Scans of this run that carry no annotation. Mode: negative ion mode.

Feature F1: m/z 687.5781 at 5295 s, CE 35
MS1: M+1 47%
strong (>30%): 641.6872
medium (5-30%): 669.0546 666.9791 385.1225
weak (<5%): 669.8132 379.2554 625.8122 643.7914 432.1179 615.5685

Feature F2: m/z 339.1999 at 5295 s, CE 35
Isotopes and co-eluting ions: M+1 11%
strong (>30%): 183.0308 321.1955
medium (5-30%): 295.2710 183.9902 323.3563 311.2485
weak (<5%): 277.1753 296.2285 279.3323 169.9345 318.9081 225.1214 281.2090 196.8829 293.1464 212.0300 297.2310 239.1080

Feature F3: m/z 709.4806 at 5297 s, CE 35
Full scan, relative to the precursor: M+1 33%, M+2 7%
strong (>30%): 279.2402
medium (5-30%): 280.3060 447.3574
weak (<5%): 448.3582

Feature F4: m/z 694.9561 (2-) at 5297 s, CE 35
strong (>30%): 631.0375

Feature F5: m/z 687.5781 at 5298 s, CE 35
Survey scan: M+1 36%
strong (>30%): 641.6049
medium (5-30%): 669.2194 619.4487
weak (<5%): 632.2656 427.0188 643.3466 581.4177 285.3483 325.3387 678.7839 517.3278 391.0817 281.3391

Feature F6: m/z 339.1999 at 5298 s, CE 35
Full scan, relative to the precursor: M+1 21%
strong (>30%): 183.0260 321.2552 295.2168
medium (5-30%): 323.1764 277.3433 184.0493 239.2896 275.2476 271.3277 170.0725
weak (<5%): 285.1412 297.1566 197.0323 212.0736 319.0241 281.2322 253.1971 198.0257 279.2877 268.2862 322.2401 225.1431

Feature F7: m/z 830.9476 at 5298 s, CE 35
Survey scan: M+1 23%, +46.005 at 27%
strong (>30%): 786.6191 391.2784 770.6483 787.6901 716.9313 774.3369 380.8455 812.3170 297.1550 575.0807 647.0193 277.2748 553.4865 792.4980 731.3276
medium (5-30%): 466.5507 631.2699 762.4608 577.6143 280.8156 500.5438 581.0805 331.3260 571.5471 480.8872 766.8267 704.3531 743.1971

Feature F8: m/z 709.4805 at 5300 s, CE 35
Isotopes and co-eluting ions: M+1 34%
strong (>30%): 279.2422
medium (5-30%): 280.3071 447.2870
weak (<5%): 448.1923 692.4703 691.5609

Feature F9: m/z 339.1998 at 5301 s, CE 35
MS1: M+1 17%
strong (>30%): 183.0310 321.2519
medium (5-30%): 295.3314 184.0037 311.1961 169.9695
weak (<5%): 271.1481 239.0821 279.3318 281.1675 253.1268 198.9498 245.2272 213.1873 224.9891

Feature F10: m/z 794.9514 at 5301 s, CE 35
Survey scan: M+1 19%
strong (>30%): 731.0446
medium (5-30%): 748.5055
weak (<5%): 776.6451 495.3339

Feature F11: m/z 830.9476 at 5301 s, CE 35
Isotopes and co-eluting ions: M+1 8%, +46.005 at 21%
strong (>30%): 553.2426 588.7728 784.3471 391.0529 787.3612 575.1434 593.5930 624.6288 770.5853 503.1378 730.5063 644.5239 326.3890
medium (5-30%): 241.2712 381.1232 440.3903 281.1232 562.6221 713.7369 767.5744 553.8435 631.1259 655.6445 413.2031 746.9846 551.3564 279.1097 608.8234

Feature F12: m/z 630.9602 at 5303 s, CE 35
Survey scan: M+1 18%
strong (>30%): 331.1326 280.9981 381.1922 319.0942 585.9373 613.6440
medium (5-30%): 612.1675 269.0618 594.3525 431.0740 481.2513 612.8752 565.0400 369.1742 584.3741 281.9145 226.8578 375.4130 569.4612 219.0371 547.3178 402.4628 572.9162 598.0654 313.1343 550.6254 484.0811 601.8810

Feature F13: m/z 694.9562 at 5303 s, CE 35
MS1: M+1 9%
strong (>30%): 630.9957
weak (<5%): 415.2697 676.6627 617.0964 648.8474 279.2113

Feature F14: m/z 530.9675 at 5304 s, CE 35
strong (>30%): 331.1769 513.3210 281.0084 381.0983 494.1348 168.9882 433.3174
medium (5-30%): 434.4739 495.1292 480.4800 430.1924 487.2927 269.1646 359.0513 525.2910 486.5131 512.1182 463.0701 231.1472 448.3875 456.5529 235.0830 447.3583 484.3793 183.0656 283.0394 368.3318 219.1223

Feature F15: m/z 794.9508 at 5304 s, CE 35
strong (>30%): 731.0720
medium (5-30%): 748.5109
weak (<5%): 775.0524 513.2145 538.5037

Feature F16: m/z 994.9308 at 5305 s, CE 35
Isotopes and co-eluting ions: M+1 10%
strong (>30%): 930.9521
medium (5-30%): 975.8413 666.5496 547.4049 607.3096 976.7524 951.5205
weak (<5%): 601.9685 836.4354 950.5669 523.4524 974.9830 530.4834 735.5942

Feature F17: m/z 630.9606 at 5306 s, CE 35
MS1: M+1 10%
strong (>30%): 381.1638 331.1584 281.0292 431.1483
medium (5-30%): 585.4062 218.8796 586.5026 481.0929 269.2030 571.7352 613.2239 319.0405 562.5829 485.9136 543.2142 612.3427 369.0989 568.7848 584.2208 588.1066 441.6705 539.1451 243.0084 484.8832 594.6841 517.2751 419.7148 488.4974

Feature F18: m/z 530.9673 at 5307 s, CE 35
strong (>30%): 331.1006 512.5624 513.4438 471.4775 281.1226 487.0967 219.0158 268.9529 381.0118 445.2245 379.3800 447.1629 284.8663 382.3488 491.1306
medium (5-30%): 440.4609 461.8207 494.5103 425.1508 501.3045 342.1553 484.5842 489.4433 502.7213 495.1124 441.4813 370.3688 465.8665

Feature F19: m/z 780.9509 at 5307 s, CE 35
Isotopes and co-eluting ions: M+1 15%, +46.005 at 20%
strong (>30%): 762.5421 381.1783 736.7313
medium (5-30%): 431.2140 714.8762 481.4606 763.4178 734.9304 760.8072 741.2411 519.2624 467.2781 702.5703 750.5263 712.4636 537.4163 718.6888 611.6610 645.4199 644.2285 737.4319 495.2902 318.6567 553.0158 700.4096 587.2639 743.9433 281.1351

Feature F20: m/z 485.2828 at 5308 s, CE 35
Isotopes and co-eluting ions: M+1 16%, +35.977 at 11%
strong (>30%): 469.3391 421.3445 470.4084 467.5017 280.1707
medium (5-30%): 429.2680 471.5327 428.3925 425.3265 427.3455 413.2403 466.7779 439.0591 441.2914 281.2723 422.7348 440.6510 386.3856 451.4303 430.2045 455.2818
weak (<5%): 371.9495 401.3433 271.2357 400.2806 449.3714 416.3699 277.2804

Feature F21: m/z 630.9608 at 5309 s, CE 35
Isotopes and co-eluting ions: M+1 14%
strong (>30%): 431.0934 331.0725 281.0881 381.0400 612.1722
medium (5-30%): 613.6602 609.5601 611.0643 585.1349 218.9471 594.3126 602.2327 369.1583 254.9120 586.8837 612.9055 318.9776 506.7023 587.5284 472.2952 480.9232 563.1747 298.2415 555.4723 432.1158 586.2595 621.0616 486.5202

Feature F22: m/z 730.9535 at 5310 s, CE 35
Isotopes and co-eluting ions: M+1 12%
strong (>30%): 381.1909 431.0392 281.1914 712.2758 418.9544
medium (5-30%): 713.2574 601.6850 686.9062 279.2534 685.4242 661.7010 289.1552 697.1935 694.5331 642.9379 331.1824 531.0750 671.0201 714.2120 692.5993 683.5407 581.2625 479.2309 589.6737 668.9247 684.3409 672.4760 469.2337

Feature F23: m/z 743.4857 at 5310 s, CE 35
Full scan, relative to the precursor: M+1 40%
strong (>30%): 681.0668 508.3407
medium (5-30%): 509.3539 507.4255 280.2255 255.2318 724.8486
weak (<5%): 281.3162 701.9006 277.2961 413.0456 227.1775 727.6234 484.3884

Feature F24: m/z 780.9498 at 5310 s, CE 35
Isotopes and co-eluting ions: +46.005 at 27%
strong (>30%): 762.6312 696.7368 651.0663 734.2075 717.0005 708.4227 297.2757
medium (5-30%): 369.1650 326.9253 466.3950 523.1797 674.7615 486.9086 423.7051 735.6320 761.4839 744.0824 752.7664 294.9647 330.9360 575.7570 737.8076 381.1117 265.9108 579.4846 667.9764 313.0966 634.5409

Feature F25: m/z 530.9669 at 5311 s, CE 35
strong (>30%): 513.5123 512.5203 280.9770 331.0945 487.3035 168.8702 470.3885 476.9629 380.9609 389.4741 269.1068 485.4356 471.2887 496.6790 355.2949 357.1266 271.2361 305.3191
medium (5-30%): 199.9041 489.5710 399.1941 434.1509 494.7850 375.9323 195.1717 472.7991 463.2933 359.2755

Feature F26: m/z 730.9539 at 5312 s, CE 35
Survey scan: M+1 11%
strong (>30%): 381.1720 710.8113 330.9569 431.1316 666.9039 586.5440 657.0837 281.0919 481.0430 590.6338 646.9996 700.3369 523.7976
medium (5-30%): 384.1274 498.6563 659.9158 503.3345 715.7392 684.5635 685.7862 713.2916 644.1328 407.1166 673.7110 506.6100 687.7718 640.0457 627.0170

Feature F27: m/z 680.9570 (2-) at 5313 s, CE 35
strong (>30%): 281.0938 663.5892 637.4886 661.0799 431.0895 662.9033 481.1685 633.9045 643.8759 557.3921 381.2299 617.4554
medium (5-30%): 418.4540 249.2311 665.7405 576.8272 263.3453 495.2200 529.8231 368.9648 614.7804 634.6403 604.2799 275.2083 379.3741 445.6925 492.4463 595.0113

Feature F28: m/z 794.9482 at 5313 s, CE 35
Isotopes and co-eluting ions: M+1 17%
strong (>30%): 730.9820
medium (5-30%): 748.6540
weak (<5%): 774.5648 750.4710 708.6414 537.3256 690.5442 724.4423 776.1591 748.0103

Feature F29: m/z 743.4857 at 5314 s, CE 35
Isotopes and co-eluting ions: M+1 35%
strong (>30%): 681.0471 508.3248
medium (5-30%): 509.4202 507.3344 727.4196 279.3187
weak (<5%): 413.3831 701.8787 724.9308 414.8130 255.2200 661.1932 485.4320 699.3445

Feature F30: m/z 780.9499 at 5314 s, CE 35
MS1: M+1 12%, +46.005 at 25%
strong (>30%): 330.8715 741.0295 414.4690 664.9251 481.4001 557.7031 762.7652 524.1954 763.8645 761.2672 742.5295 735.2258 530.6973 581.1451 738.0316 486.0302 319.0958 353.2370 606.9880
medium (5-30%): 313.1758 638.4561 493.4251 469.0698 367.4128 737.2858 572.4919 704.8500 728.3766

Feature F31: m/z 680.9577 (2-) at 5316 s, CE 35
strong (>30%): 331.1253 663.9984 545.6779 280.9239 269.0572 618.6328 530.8478 662.0298 413.8633 560.9141 462.3260 663.0832 481.0490 636.9993 635.2993 423.4471 564.8859 429.1513 491.6353 636.0980
medium (5-30%): 600.2719 255.2994 608.3288 649.0432 275.3215 325.3080 1361.2666 406.2378

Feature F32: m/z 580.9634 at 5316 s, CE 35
strong (>30%): 563.6187 562.4968 331.2033 431.1735 281.1257 536.3946 421.2791 523.2607
medium (5-30%): 169.0829 492.0483 545.2922 253.1902 479.7120 515.0911 395.4329 564.9370 535.2889 537.4406 451.6627 534.0737 513.2454 317.1498 553.1729 351.7626 390.8696 483.1182 267.2595 473.5775

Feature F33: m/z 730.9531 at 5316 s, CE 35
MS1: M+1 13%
strong (>30%): 712.4916 381.0685 480.4824 331.0577
medium (5-30%): 684.1752 711.0323 369.1932 713.5870 663.1395 269.1966 691.0250 413.5039 572.2581 686.8716 662.2170 280.8274 479.1308 581.0526 685.1187 715.2011 544.1645 660.4430 664.9512 257.1692 523.2153 233.2883 540.2541 696.2582

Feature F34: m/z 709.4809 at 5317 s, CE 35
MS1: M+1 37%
strong (>30%): 280.2878 279.3040
medium (5-30%): 281.3358 447.4037 665.5524 693.3687 690.6261 448.2386 676.9615 639.5644 445.5122 689.2725 525.4755 369.2855
weak (<5%): 621.4709 674.6873 367.2651 646.4382 503.4449 597.5515 691.8035 657.3550 586.8674 667.8046 563.1590 387.3224 459.3475 337.3047

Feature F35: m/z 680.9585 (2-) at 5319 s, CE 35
strong (>30%): 381.0395 662.7276 281.0338 481.0247 578.3459 275.1717 377.5651 331.1099 636.3266 600.5062 671.6906 637.7585 661.0418
medium (5-30%): 423.1546 419.0193 353.6202 652.9648 310.9114 282.1757 319.2535 517.2940 633.7730 445.2881 269.1073 378.3887 431.0239 537.3788 662.0887

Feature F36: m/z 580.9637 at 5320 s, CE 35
strong (>30%): 563.4019 381.0189 280.9022 562.4985 330.9161 535.2808
medium (5-30%): 543.2719 545.5992 537.4501 493.4152 276.9742 411.1438 457.4064 544.6344 501.9379 495.5863 431.0109 533.6026 476.4087 543.9025 412.1083 168.8636 401.4772 505.4781 301.3182 363.1705 393.4507 534.3845

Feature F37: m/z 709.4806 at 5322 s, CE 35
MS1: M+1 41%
strong (>30%): 279.1929 280.2968
medium (5-30%): 447.3718 448.3701

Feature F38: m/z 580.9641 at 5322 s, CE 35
strong (>30%): 563.5869 562.5213 489.9629 536.6342 535.8921 330.9665
medium (5-30%): 537.4156 380.9949 280.9769 519.5758 318.9645 534.3634 449.3010 431.1078 560.9847 521.1658 426.0722 502.7939 433.5108 540.8784 545.5568 481.8559 512.5229 553.1659 552.3690 549.5555 508.3416 273.0296

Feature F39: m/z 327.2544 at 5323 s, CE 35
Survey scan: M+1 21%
strong (>30%): 309.3108
medium (5-30%): 265.2562

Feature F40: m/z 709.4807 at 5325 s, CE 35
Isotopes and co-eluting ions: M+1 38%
strong (>30%): 279.3150
medium (5-30%): 280.2932 447.2325
weak (<5%): 448.2529

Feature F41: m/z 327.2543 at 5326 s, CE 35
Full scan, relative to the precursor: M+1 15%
strong (>30%): 309.2566
medium (5-30%): 265.3289
weak (<5%): 283.2682

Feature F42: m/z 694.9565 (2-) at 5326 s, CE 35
strong (>30%): 630.9739
medium (5-30%): 675.0025 279.2492
weak (<5%): 677.2943 412.3811 650.3483 415.2444 672.3640

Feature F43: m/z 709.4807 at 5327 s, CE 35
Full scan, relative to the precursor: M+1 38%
strong (>30%): 280.3151 279.2129
medium (5-30%): 281.3002 448.2473 667.5797 651.4800 693.6238 691.8214 581.1652 673.3319 677.3526 613.1920 457.1722 648.9679 446.8864
weak (<5%): 454.0721 505.1400 690.7801 465.4837 623.5497 487.3139 632.8919 496.4982 647.4123 435.7083 575.0966 662.8922 639.1422

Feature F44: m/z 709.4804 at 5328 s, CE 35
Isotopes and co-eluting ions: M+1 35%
strong (>30%): 279.2743
medium (5-30%): 280.3502 447.2556 448.3279

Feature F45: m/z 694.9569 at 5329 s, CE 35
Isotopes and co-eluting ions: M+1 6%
strong (>30%): 630.9743
medium (5-30%): 676.7484
weak (<5%): 674.9672 650.9440

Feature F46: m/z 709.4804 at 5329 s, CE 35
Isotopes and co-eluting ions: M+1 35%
strong (>30%): 280.3441 279.3217
medium (5-30%): 281.2521 677.6088 465.4125 448.3494 692.5040 447.4276 693.4121 581.4005 675.1500 457.3641 694.2853
weak (<5%): 651.8315 665.9898 331.2891 455.5335 459.3425 607.4595 554.9548 381.1184 647.5959 382.8976 690.7339 673.7989 587.1367 307.2959 379.3165

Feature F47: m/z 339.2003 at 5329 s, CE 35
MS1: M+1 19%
strong (>30%): 183.0760 321.2109 295.1742
medium (5-30%): 184.1332 277.2765 281.1573 323.3929 239.0693 271.0620 197.1527
weak (<5%): 293.1550 267.2875 253.2317 255.0391 170.0998 311.8107 254.1545

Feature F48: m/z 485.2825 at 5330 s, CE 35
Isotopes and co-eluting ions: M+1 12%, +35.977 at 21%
strong (>30%): 469.2567 470.3385 280.1333 467.4377 421.3485 429.4012
medium (5-30%): 441.2964 428.2697 427.1778 449.2386 439.5153 471.4249 412.9555 422.4897 413.6868 411.3890 430.4541 425.4220 386.9087 297.2353 423.4273 465.6683 371.7341 407.0075 313.2146 451.4863 339.3142 465.0429

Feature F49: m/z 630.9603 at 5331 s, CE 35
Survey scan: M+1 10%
strong (>30%): 331.0645 380.9691 281.0172 584.2849 516.8829
medium (5-30%): 567.2836 585.3404 318.9969 431.0677 612.9394 485.5891 217.2366 587.4470 487.0334 603.1230 426.2112 552.2420 481.1419 530.4276 490.2905 613.7395 369.0577 353.4010 405.2811 268.9886 421.7088 340.4147 209.1690

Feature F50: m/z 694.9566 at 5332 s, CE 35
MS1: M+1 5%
strong (>30%): 630.9869
medium (5-30%): 676.4293
weak (<5%): 279.1549 650.6982 634.7402 265.2014

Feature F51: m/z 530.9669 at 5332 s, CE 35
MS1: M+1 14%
strong (>30%): 511.8589 331.0291 280.8686 513.3250 462.2764 329.1898 381.1638 510.6536 456.7665 470.3792 468.4775 484.4661
medium (5-30%): 494.3484 315.3566 275.0217 434.1997 502.3951 473.2734 402.4821 471.0857 439.1854 416.2856 459.2904 219.1413 497.6596 279.0281 244.3035 495.4368

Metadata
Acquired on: LTQ-FT (Thermo Fisher Scientific)
This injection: blank injection
Data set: LC-MS analysis of parsley
